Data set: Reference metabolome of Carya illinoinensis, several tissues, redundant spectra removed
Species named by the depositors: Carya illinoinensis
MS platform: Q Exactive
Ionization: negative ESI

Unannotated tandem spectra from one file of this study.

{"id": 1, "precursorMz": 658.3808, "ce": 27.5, "ions": [[61.9870, 100], [78.9577, 5], [152.9947, 3]]}

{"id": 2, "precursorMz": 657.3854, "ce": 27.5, "ions": [[59.0124, 7], [61.9870, 8], [71.0125, 3], [85.0285, 2], [89.0231, 2], [93.0333, 3], [96.9587, 2], [101.0230, 2], [109.0282, 1], [113.0232, 2], [125.0236, 3], [135.0443, 4], [136.0519, 39], [137.0234, 6], [139.0388, 2], [149.0600, 9], [150.0677, 14], [162.0678, 1], [163.0752, 3], [164.0832, 5], [165.0911, 23], [169.0132, 2], [190.0261, 2], [209.1172, 4], [211.1336, 3], [329.2329, 9], [431.3160, 2], [434.3043, 4], [449.3264, 16], [450.3303, 2], [451.1039, 2], [477.3228, 4], [495.3294, 31], [496.3325, 5], [621.2937, 2], [657.3857, 100]]}

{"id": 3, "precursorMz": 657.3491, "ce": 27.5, "ions": [[59.0125, 100], [71.0125, 10], [85.0282, 4], [89.0232, 3], [101.0232, 5], [113.0236, 4], [138.0675, 4], [153.0911, 14], [207.1387, 4], [209.1178, 7], [225.1494, 21], [227.1284, 30], [228.1318, 2], [639.3374, 5], [657.3488, 93]]}

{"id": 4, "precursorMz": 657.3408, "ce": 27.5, "ions": [[61.9870, 3], [78.9578, 100], [83.0490, 5], [96.9684, 10], [152.9949, 60], [163.1121, 5], [165.1281, 2], [195.1382, 3], [209.1178, 67], [210.1210, 4], [211.1330, 3], [227.1285, 9], [275.2015, 2], [293.2122, 17], [363.1213, 38], [364.1248, 4], [381.1314, 8], [429.2041, 12], [447.2154, 4], [657.3405, 50]]}

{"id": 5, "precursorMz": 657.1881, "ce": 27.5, "ions": [[108.0204, 52], [109.0285, 17], [152.0105, 44], [153.0183, 17], [315.0720, 100], [316.0757, 7]]}

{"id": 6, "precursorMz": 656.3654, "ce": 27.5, "ions": [[61.9870, 100], [78.9577, 5], [152.9949, 3]]}

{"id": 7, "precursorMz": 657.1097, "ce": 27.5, "ions": [[59.0125, 8], [65.0020, 13], [71.0126, 7], [83.0125, 9], [107.0126, 21], [109.0282, 10], [116.9274, 11], [121.0283, 8], [123.0439, 9], [125.0234, 20], [134.0361, 7], [135.0441, 15], [151.0027, 67], [151.0387, 6], [161.0233, 9], [163.0025, 12], [169.0132, 8], [177.0184, 15], [178.9977, 34], [189.0182, 11], [201.0181, 8], [203.0345, 8], [229.0136, 11], [257.0088, 11], [275.0195, 36], [289.0714, 7], [300.9991, 100], [302.0020, 7], [331.0824, 18], [341.0298, 19], [343.0823, 12], [437.0876, 70], [438.0913, 7], [477.1213, 8], [481.0767, 30], [657.1091, 69]]}

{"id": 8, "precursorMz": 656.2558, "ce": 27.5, "ions": [[61.9870, 100]]}

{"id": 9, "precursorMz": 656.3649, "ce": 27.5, "ions": [[61.9870, 100], [78.9577, 5], [152.9948, 3], [209.1176, 2]]}

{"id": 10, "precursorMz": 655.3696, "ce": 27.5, "ions": [[59.0125, 3], [71.0125, 2], [83.0490, 5], [136.0520, 12], [149.0598, 3], [150.0677, 3], [163.1120, 3], [165.0912, 6], [165.1276, 2], [209.1177, 100], [210.1210, 7], [227.1283, 6], [253.0925, 4], [447.3111, 4], [493.3169, 8], [637.3219, 2], [655.3698, 26]]}

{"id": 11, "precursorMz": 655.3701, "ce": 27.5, "ions": [[59.0125, 7], [61.9870, 13], [71.0125, 5], [78.9578, 11], [85.0283, 3], [93.0333, 4], [101.0232, 3], [135.0444, 3], [136.0520, 31], [137.0234, 6], [149.0598, 10], [150.0678, 32], [152.9949, 6], [163.0755, 6], [164.0837, 6], [165.0912, 18], [179.1072, 9], [209.1177, 19], [227.1283, 5], [297.2073, 4], [313.2025, 5], [324.0275, 3], [325.0326, 4], [326.0367, 3], [363.1198, 2], [429.2994, 3], [432.2872, 4], [447.3117, 4], [463.3065, 4], [475.3057, 7], [492.3083, 4], [493.3151, 30], [494.3168, 4], [591.2572, 3], [623.2813, 3], [655.3707, 100]]}

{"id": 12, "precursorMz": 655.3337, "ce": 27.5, "ions": [[59.0125, 4], [61.9870, 7], [71.0125, 4], [73.0281, 1], [81.0333, 3], [83.0489, 2], [85.0281, 3], [88.9870, 2], [89.0232, 2], [93.0334, 2], [95.0126, 2], [101.0234, 2], [108.0206, 56], [109.0285, 36], [113.0232, 1], [123.0073, 2], [137.0236, 3], [150.0676, 2], [152.0106, 56], [153.0185, 19], [163.1123, 2], [175.0396, 2], [209.1177, 73], [210.1209, 4], [227.1284, 5], [253.0927, 4], [327.2543, 4], [357.2646, 15], [358.2686, 1], [493.3548, 5], [637.3240, 3], [655.3333, 100]]}

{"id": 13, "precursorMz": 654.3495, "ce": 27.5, "ions": [[61.9870, 100]]}

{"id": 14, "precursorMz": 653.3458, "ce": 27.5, "ions": [[59.0125, 5], [61.9870, 4], [71.0125, 2], [78.9577, 100], [96.9683, 9], [134.9842, 2], [152.9948, 68], [167.1067, 3], [179.1429, 3], [195.1383, 12], [205.1228, 5], [223.1333, 50], [224.1361, 4], [275.2014, 3], [293.2121, 30], [294.2157, 2], [359.1263, 31], [360.1290, 4], [377.1370, 8], [429.2042, 28], [430.2068, 2], [447.2148, 9], [653.3455, 36]]}

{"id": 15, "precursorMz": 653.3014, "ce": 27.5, "ions": [[78.9577, 100], [148.9999, 5], [152.9949, 3], [255.2323, 4], [285.1261, 4], [355.1673, 2], [447.1334, 5], [653.3007, 49]]}

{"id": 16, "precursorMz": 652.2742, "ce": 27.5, "ions": [[59.0125, 100], [61.9871, 12], [71.0125, 11], [87.0075, 7], [88.9868, 5], [89.0230, 7], [99.0073, 5], [101.0232, 4], [113.0234, 7], [125.0231, 4], [149.0231, 8], [163.0387, 7], [164.0470, 13], [166.0264, 5], [175.0028, 4], [177.0184, 4], [177.0547, 7], [179.0342, 5], [179.0706, 6], [183.0653, 4], [190.0259, 12], [191.0337, 4], [205.0499, 14], [206.0567, 5], [208.0369, 5], [221.0817, 7], [222.0531, 20], [223.0605, 30], [225.1480, 4], [247.0603, 7], [265.0717, 29], [295.0820, 15], [325.0935, 10], [373.2589, 5], [383.0966, 5], [385.1138, 10]]}

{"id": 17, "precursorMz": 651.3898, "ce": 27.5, "ions": [[59.0125, 15], [61.9870, 19], [71.0125, 7], [78.9577, 3], [89.0230, 9], [93.0333, 3], [101.0231, 3], [107.0490, 4], [113.0231, 2], [121.0287, 9], [123.0440, 11], [133.0284, 24], [134.0360, 6], [135.0441, 53], [137.0234, 90], [138.0269, 4], [151.0393, 4], [161.0235, 46], [162.0269, 2], [179.0337, 9], [179.0552, 4], [197.0451, 3], [225.1136, 2], [453.3361, 7], [454.3431, 3], [471.3476, 55], [472.3513, 9], [497.2549, 2], [497.3273, 50], [498.3284, 9], [633.3793, 100], [634.3837, 19], [651.3892, 21]]}

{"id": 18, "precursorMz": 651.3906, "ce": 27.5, "ions": [[59.0125, 8], [61.9870, 2], [117.0334, 8], [119.0491, 12], [121.0284, 100], [122.0317, 4], [135.0442, 2], [145.0286, 33], [163.0394, 5], [181.0497, 6], [469.3327, 3], [487.3449, 2], [571.3781, 6], [633.3796, 32], [634.3817, 8], [651.3898, 14]]}

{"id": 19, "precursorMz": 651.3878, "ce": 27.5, "ions": [[78.9577, 100], [96.9685, 10], [152.9950, 57], [209.1176, 31], [227.1278, 4], [255.2326, 97], [256.2364, 9], [277.2178, 4], [363.1213, 8], [391.2254, 21], [395.1500, 5], [409.2352, 9], [619.3610, 46], [620.3614, 8], [651.3884, 16]]}

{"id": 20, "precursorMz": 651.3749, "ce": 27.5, "ions": [[57.0331, 5], [58.0047, 5], [59.0125, 83], [61.9870, 13], [69.0334, 2], [71.0125, 65], [72.9919, 6], [73.0283, 2], [83.0126, 3], [85.0282, 11], [87.0075, 4], [89.0232, 80], [95.0124, 5], [101.0232, 42], [107.0491, 2], [109.0647, 29], [113.0233, 29], [119.0339, 41], [125.0235, 10], [131.0343, 5], [143.0341, 9], [149.0445, 2], [161.0445, 11], [169.0135, 7], [179.0553, 34], [209.1179, 2], [297.2420, 5], [357.2628, 6], [373.3109, 11], [385.3123, 2], [427.3220, 8], [445.3318, 21], [446.3382, 3], [489.3213, 29], [490.3274, 4], [651.3774, 100]]}

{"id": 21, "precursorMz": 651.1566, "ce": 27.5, "ions": [[59.0124, 5], [75.0074, 12], [89.0232, 4], [119.0491, 3], [121.0283, 3], [123.0440, 17], [135.0289, 35], [135.0442, 100], [136.0475, 4], [145.0287, 4], [149.0233, 3], [151.0392, 8], [153.0547, 16], [167.0340, 7], [173.0234, 15], [174.0312, 8], [175.0393, 9], [179.0336, 4], [197.0448, 17], [209.0449, 5], [239.0552, 3], [245.0606, 4], [247.0751, 4], [261.0561, 4], [263.0710, 11], [279.0661, 6], [285.0614, 5], [291.0661, 27], [293.0455, 3], [297.0609, 4], [309.0768, 11], [315.0720, 70], [316.0752, 5], [357.0822, 3], [533.1289, 5], [651.1555, 17]]}

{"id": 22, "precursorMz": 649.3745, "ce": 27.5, "ions": [[133.0284, 28], [135.0441, 7], [145.0288, 3], [161.0235, 100], [162.0269, 4], [179.0340, 4], [649.3744, 90]]}

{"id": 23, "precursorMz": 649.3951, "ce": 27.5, "ions": [[59.0125, 13], [71.0125, 13], [89.0232, 19], [101.0232, 6], [113.0235, 5], [119.0338, 3], [161.0443, 2], [179.0552, 11], [469.3318, 100], [470.3354, 15]]}

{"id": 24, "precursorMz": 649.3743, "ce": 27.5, "ions": [[117.0335, 26], [119.0491, 12], [125.0237, 2], [145.0286, 100], [146.0319, 5], [161.0238, 2], [163.0392, 17], [587.3744, 2], [649.3744, 82]]}

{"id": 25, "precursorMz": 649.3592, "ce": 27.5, "ions": [[58.0047, 6], [59.0125, 98], [61.9870, 16], [69.0331, 2], [71.0125, 72], [72.9918, 6], [83.0125, 4], [85.0282, 13], [87.0075, 5], [89.0231, 92], [95.0127, 5], [101.0232, 49], [107.0491, 2], [109.0648, 31], [113.0232, 31], [119.0339, 45], [125.0238, 5], [131.0338, 7], [143.0341, 10], [149.0444, 4], [161.0447, 11], [169.0134, 2], [179.0552, 38], [239.0338, 3], [309.1486, 2], [313.2532, 3], [371.2948, 5], [413.1610, 2], [425.3055, 5], [443.3164, 26], [444.3193, 4], [486.0732, 7], [487.3001, 31], [488.3000, 5], [649.3585, 100]]}

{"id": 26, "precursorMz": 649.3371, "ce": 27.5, "ions": [[59.0126, 18], [61.9870, 48], [71.0126, 17], [85.0282, 5], [87.0075, 5], [88.9867, 5], [89.0232, 8], [96.9588, 4], [101.0235, 5], [108.0204, 5], [113.0235, 5], [123.0442, 8], [125.0234, 18], [125.0962, 4], [137.0234, 4], [145.0286, 4], [149.0232, 4], [152.0103, 4], [153.0545, 4], [165.0550, 4], [168.0058, 4], [169.0130, 22], [174.0318, 5], [175.0391, 29], [191.0556, 7], [209.1178, 6], [271.0468, 5], [458.0766, 5], [485.0666, 6], [486.0741, 75], [487.0792, 33], [487.3444, 42], [488.3455, 7], [513.0115, 5], [617.3170, 5], [649.3354, 100]]}

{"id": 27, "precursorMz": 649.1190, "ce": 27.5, "ions": [[59.0125, 5], [61.9869, 4], [71.0124, 3], [88.9866, 2], [89.0230, 3], [96.9589, 18], [125.0235, 5], [137.0228, 2], [161.0233, 2], [165.0177, 3], [169.0129, 5], [222.0316, 8], [225.0539, 2], [240.0410, 4], [250.0274, 9], [253.0493, 4], [278.0219, 16], [279.0296, 7], [280.0359, 2], [281.0445, 3], [295.0243, 3], [296.0316, 2], [300.9968, 3], [307.0248, 15], [308.0297, 3], [315.0500, 3], [323.0187, 2], [324.0273, 100], [325.0347, 86], [326.0375, 6], [487.0879, 83], [488.0905, 11], [649.1181, 42]]}

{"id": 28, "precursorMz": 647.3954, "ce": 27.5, "ions": [[59.0125, 9], [105.0332, 3], [132.0207, 9], [133.0285, 22], [134.0357, 3], [149.0596, 2], [160.0156, 41], [161.0192, 1], [175.0392, 48], [176.0424, 2], [177.0184, 5], [193.0497, 1], [397.7615, 1], [632.3715, 5], [633.3745, 2], [647.3945, 100]]}

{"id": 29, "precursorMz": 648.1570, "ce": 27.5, "ions": [[59.0124, 4], [61.9870, 22], [71.0126, 7], [83.0125, 3], [85.0283, 3], [89.0231, 2], [101.0234, 3], [107.0127, 7], [113.0233, 3], [123.0074, 6], [124.0155, 7], [125.0234, 41], [139.0028, 3], [139.0388, 4], [151.0026, 5], [152.0105, 22], [161.0229, 2], [168.0058, 2], [169.0134, 47], [175.0391, 12], [183.0291, 4], [209.1176, 3], [213.0908, 5], [256.0738, 3], [257.0815, 21], [271.0970, 22], [300.9984, 2], [313.0563, 26], [314.0614, 2], [485.3323, 2], [486.0745, 4], [486.3307, 2], [585.1611, 100], [586.1637, 18]]}

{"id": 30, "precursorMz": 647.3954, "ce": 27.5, "ions": [[59.0124, 2], [78.9576, 1], [95.0490, 1], [105.0334, 3], [132.0204, 7], [133.0285, 23], [134.0370, 3], [149.0597, 2], [160.0157, 40], [161.0198, 2], [175.0393, 44], [176.0426, 2], [177.0184, 5], [193.0492, 2], [253.2178, 1], [397.6811, 1], [453.3326, 2], [632.3719, 5], [633.3764, 1], [647.3949, 100]]}

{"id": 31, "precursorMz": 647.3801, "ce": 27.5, "ions": [[59.0124, 5], [61.9869, 9], [71.0126, 2], [88.9868, 1], [89.0231, 1], [101.0231, 1], [113.0235, 1], [123.0438, 1], [125.0230, 1], [169.0132, 1], [171.1017, 2], [175.0396, 2], [197.1179, 2], [209.1177, 1], [423.3268, 8], [424.3294, 1], [439.3181, 3], [467.3159, 2], [485.3272, 48], [486.3293, 9], [647.3799, 100]]}

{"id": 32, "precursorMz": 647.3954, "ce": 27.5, "ions": [[59.0124, 2], [105.0335, 3], [132.0207, 8], [133.0285, 22], [134.0368, 4], [147.0441, 1], [149.0599, 2], [160.0157, 40], [161.0198, 2], [175.0393, 44], [176.0422, 2], [177.0185, 4], [193.0499, 2], [453.3360, 1], [497.3290, 1], [632.3699, 7], [633.3775, 1], [647.3951, 100]]}

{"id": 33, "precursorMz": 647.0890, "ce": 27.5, "ions": [[96.9589, 22], [107.0126, 12], [111.0075, 10], [123.0075, 11], [125.0233, 36], [139.0027, 20], [151.0027, 32], [163.0028, 8], [166.9977, 18], [169.0134, 38], [178.9979, 32], [187.0396, 8], [203.0344, 10], [211.0238, 10], [243.0284, 14], [259.0242, 9], [271.0228, 33], [271.0468, 8], [287.0200, 37], [297.0040, 13], [299.0205, 23], [300.0266, 25], [301.0341, 21], [313.0550, 10], [315.0145, 100], [316.0208, 26], [317.0301, 9], [439.1058, 9], [463.0870, 9], [467.0243, 9], [477.0640, 9], [479.0829, 31], [495.0786, 11], [629.0766, 26], [630.0805, 8], [647.0863, 37]]}

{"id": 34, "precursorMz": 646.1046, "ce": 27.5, "ions": [[59.0124, 4], [61.9870, 13], [96.9589, 4], [108.0204, 2], [109.0282, 2], [125.0235, 2], [137.0231, 3], [150.0312, 3], [151.0027, 9], [163.0025, 2], [165.0181, 3], [165.0547, 3], [178.9976, 5], [227.0347, 3], [243.0295, 9], [255.0298, 23], [256.0333, 3], [271.0246, 46], [272.0293, 7], [300.0273, 100], [300.9989, 3], [301.0338, 32], [311.0780, 2], [463.0887, 11], [583.1091, 92], [584.1125, 15]]}

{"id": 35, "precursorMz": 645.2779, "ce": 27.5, "ions": [[59.0125, 75], [71.0125, 17], [73.0281, 9], [83.0124, 5], [85.0280, 6], [89.0231, 5], [101.0233, 10], [108.0204, 4], [113.0234, 7], [117.0335, 5], [125.0232, 6], [135.0440, 4], [145.0284, 21], [146.0367, 7], [147.0443, 6], [161.0235, 22], [162.0314, 25], [163.0394, 6], [165.0186, 7], [177.0547, 6], [180.0424, 8], [195.0656, 16], [209.1177, 5], [225.0765, 5], [225.1493, 12], [227.1284, 40], [271.0251, 5], [272.0290, 5], [287.1505, 8], [300.0266, 8], [301.0317, 7], [302.0332, 6], [339.1067, 5], [357.1179, 6], [627.2659, 15], [645.2761, 100]]}

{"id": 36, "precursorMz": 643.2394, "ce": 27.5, "ions": [[61.9869, 3], [109.0283, 5], [125.0235, 2], [137.0234, 27], [150.0315, 3], [151.0028, 6], [151.0386, 5], [164.0105, 3], [165.0184, 100], [165.0545, 3], [166.0261, 16], [167.0336, 2], [175.0387, 2], [179.0341, 20], [180.0420, 58], [181.0497, 22], [194.0575, 4], [195.0284, 3], [195.0655, 72], [196.0692, 3], [205.0501, 5], [210.0525, 11], [220.0726, 2], [225.0762, 57], [226.0792, 3], [299.9914, 3], [359.1130, 3], [387.1494, 7], [417.1552, 24], [418.1584, 4], [565.2007, 3], [595.2184, 39], [596.2203, 7]]}

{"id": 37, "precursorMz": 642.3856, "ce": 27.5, "ions": [[61.9870, 100]]}

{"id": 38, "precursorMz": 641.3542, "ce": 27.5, "ions": [[57.0331, 3], [59.0125, 99], [61.9870, 5], [71.0125, 12], [73.0281, 4], [85.0282, 5], [89.0231, 3], [101.0232, 8], [113.0232, 4], [209.1174, 7], [225.1491, 9], [227.1284, 35], [269.1396, 2], [623.3445, 8], [641.3539, 100]]}

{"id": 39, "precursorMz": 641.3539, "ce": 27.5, "ions": [[57.0331, 4], [59.0125, 100], [61.9870, 42], [71.0125, 17], [73.0282, 5], [83.0122, 3], [85.0282, 7], [89.0232, 4], [93.0331, 3], [99.0074, 2], [99.0438, 2], [101.0234, 9], [113.0232, 6], [125.0233, 3], [137.0236, 6], [161.0236, 3], [161.0444, 4], [175.0394, 2], [183.1019, 10], [195.1022, 3], [207.1385, 2], [209.1176, 13], [225.1491, 9], [227.1283, 40], [269.1395, 3], [359.0540, 2], [415.2322, 3], [479.3368, 4], [623.3427, 8], [624.3482, 2], [641.3541, 97]]}

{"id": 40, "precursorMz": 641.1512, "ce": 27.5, "ions": [[57.0331, 3], [59.0125, 4], [71.0125, 3], [85.0282, 12], [87.0076, 2], [93.0333, 5], [109.0283, 4], [123.0440, 2], [125.0233, 30], [127.0391, 2], [135.0442, 7], [137.0233, 2], [161.0235, 4], [173.0448, 3], [177.0186, 3], [179.0343, 3], [191.0553, 100], [192.0588, 4], [227.0336, 2], [243.0295, 3], [255.0295, 10], [256.0362, 4], [271.0609, 5], [285.0402, 2], [297.0403, 6], [301.0352, 4], [353.0861, 3], [407.0767, 16], [423.1082, 11], [449.0883, 5], [467.0988, 4], [479.1222, 3], [641.1509, 9]]}
